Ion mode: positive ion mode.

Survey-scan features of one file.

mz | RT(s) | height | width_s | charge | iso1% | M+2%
684.635 | 939 | 2.6e1 | 7 | - | - | -
509.493 | 939 | 2.0e1 | 5 | - | - | -
620.617 | 939 | 5.7e1 | 9 | - | - | -
526.532 | 939 | 4.8e1 | 13 | - | - | -
619.593 | 939 | 3.7e1 | 4 | - | - | -
551.532 | 939 | 3.3e1 | 13 | - | - | -
601.556 | 939 | 2.0e1 | 4 | - | - | -
338.342 | 940 | 5.3e1 | 6 | - | - | -
632.616 | 940 | 5.2e1 | 18 | - | - | -
658.635 | 940 | 3.9e1 | 6 | - | - | -
542.551 | 940 | 2.5e1 | 6 | - | - | -
539.534 | 940 | 4.5e1 | 19 | - | - | -
932.634 | 940 | 3.6e1 | 7 | - | - | -
674.649 | 940 | 2.9e1 | 5 | - | - | -
692.704 | 940 | 2.8e1 | 4 | - | - | -
273.166 | 940 | 2.1e1 | 8 | - | - | -
182.194 | 940 | 2.0e1 | 6 | - | - | -
406.332 | 941 | 5.5e1 | 9 | - | - | -
662.666 | 941 | 4.5e1 | 8 | - | - | -
596.614 | 941 | 4.5e1 | 5 | - | - | -
660.629 | 941 | 4.4e1 | 8 | - | - | -
939.608 | 941 | 3.3e1 | 5 | - | - | -
612.496 | 941 | 2.5e1 | 4 | - | - | -
584.613 | 941 | 2.3e1 | 3 | - | - | -
549.399 | 941 | 2.2e1 | 3 | - | - | -
615.562 | 941 | 2.1e1 | 5 | - | - | -
650.651 | 941 | 5.2e1 | 12 | - | - | -
676.661 | 941 | 4.3e1 | 12 | - | - | -
678.686 | 941 | 3.8e1 | 6 | - | - | -
568.441 | 941 | 2.6e1 | 5 | - | - | -
441.298 | 941 | 2.1e1 | 9 | - | - | -
521.479 | 941 | 2.0e1 | 6 | - | - | -
620.610 | 942 | 6.7e1 | 31 | 1 | 58 | -
520.485 | 942 | 3.5e1 | 14 | - | - | -
146.982 | 942 | 2.7e1 | 9 | - | - | -
587.547 | 942 | 2.0e1 | 5 | - | - | -
550.533 | 942 | 7.5e1 | 15 | - | - | -
564.553 | 942 | 7.5e1 | 10 | - | - | -
365.270 | 942 | 6.7e1 | 6 | - | - | -
662.653 | 942 | 5.0e1 | 22 | - | - | -
602.571 | 942 | 5.0e1 | 8 | - | - | -
529.360 | 942 | 4.3e1 | 6 | - | - | -
569.586 | 942 | 2.9e1 | 13 | - | - | -
656.611 | 942 | 2.9e1 | 4 | - | - | -
337.277 | 942 | 2.5e1 | 6 | - | - | -
639.669 | 942 | 2.4e1 | 5 | - | - | -
714.687 | 942 | 2.1e1 | 5 | - | - | -
698.646 | 942 | 2.0e1 | 4 | - | - | -
577.558 | 943 | 3.6e1 | 8 | - | - | -
619.586 | 943 | 3.0e1 | 6 | - | - | -
527.541 | 943 | 2.5e1 | 7 | - | - | -
284.913 | 943 | 2.1e1 | 8 | - | - | -
590.563 | 943 | 7.1e1 | 28 | - | - | -
624.641 | 943 | 4.9e1 | 4 | - | - | -
666.679 | 943 | 4.1e1 | 16 | - | - | -
505.252 | 943 | 2.8e1 | 6 | - | - | -
535.513 | 943 | 2.2e1 | 5 | - | - | -
182.189 | 943 | 2.0e1 | 7 | - | - | -
565.553 | 944 | 4.5e1 | 14 | - | - | -
145.958 | 944 | 3.5e1 | 8 | - | - | -
614.572 | 944 | 2.9e1 | 5 | - | - | -
492.453 | 944 | 2.5e1 | 4 | - | - | -
677.667 | 944 | 2.4e1 | 6 | - | - | -
142.988 | 944 | 2.3e1 | 5 | - | - | -
629.578 | 944 | 2.0e1 | 8 | - | - | -
602.566 | 944 | 5.3e1 | 10 | 1 | 61 | -
589.541 | 944 | 2.9e1 | 3 | - | - | -
541.551 | 944 | 2.7e1 | 20 | - | - | -
690.688 | 945 | 3.9e1 | 3 | - | - | -
635.629 | 945 | 3.8e1 | 10 | - | - | -
688.674 | 945 | 3.7e1 | 6 | - | - | -
568.453 | 945 | 2.1e1 | 3 | - | - | -
927.245 | 945 | 2.0e1 | 17 | - | - | -
534.499 | 945 | 5.1e1 | 15 | 1 | 41 | -
510.503 | 945 | 4.7e1 | 30 | - | - | -
595.603 | 945 | 3.1e1 | 15 | - | - | -
532.494 | 945 | 2.7e1 | 7 | - | - | -
633.424 | 945 | 2.5e1 | 4 | - | - | -
573.512 | 945 | 2.5e1 | 9 | - | - | -
712.687 | 945 | 2.5e1 | 5 | - | - | -
115.965 | 945 | 2.2e1 | 11 | - | - | -
383.268 | 945 | 2.0e1 | 5 | - | - | -
706.724 | 945 | 1.9e1 | 4 | - | - | -
570.475 | 945 | 1.9e1 | 3 | - | - | -
660.639 | 946 | 5.8e1 | 31 | - | - | -
648.643 | 946 | 5.7e1 | 2 | - | - | -
624.646 | 946 | 4.8e1 | 3 | - | - | -
674.661 | 946 | 4.7e1 | 33 | - | - | -
605.584 | 946 | 4.7e1 | 10 | - | - | -
553.545 | 946 | 3.9e1 | 5 | - | - | -
680.689 | 946 | 3.0e1 | 4 | - | - | -
597.603 | 946 | 2.4e1 | 10 | - | - | -
518.470 | 946 | 2.1e1 | 18 | - | - | -
813.509 | 946 | 8.2e1 | 4 | - | - | -
538.538 | 946 | 7.0e1 | 21 | - | - | -
618.589 | 946 | 5.6e1 | 9 | - | - | -
413.266 | 946 | 4.7e1 | 5 | - | - | -
508.475 | 946 | 4.1e1 | 7 | - | - | -
223.992 | 946 | 3.0e1 | 6 | - | - | -
609.605 | 946 | 2.8e1 | 5 | - | - | -
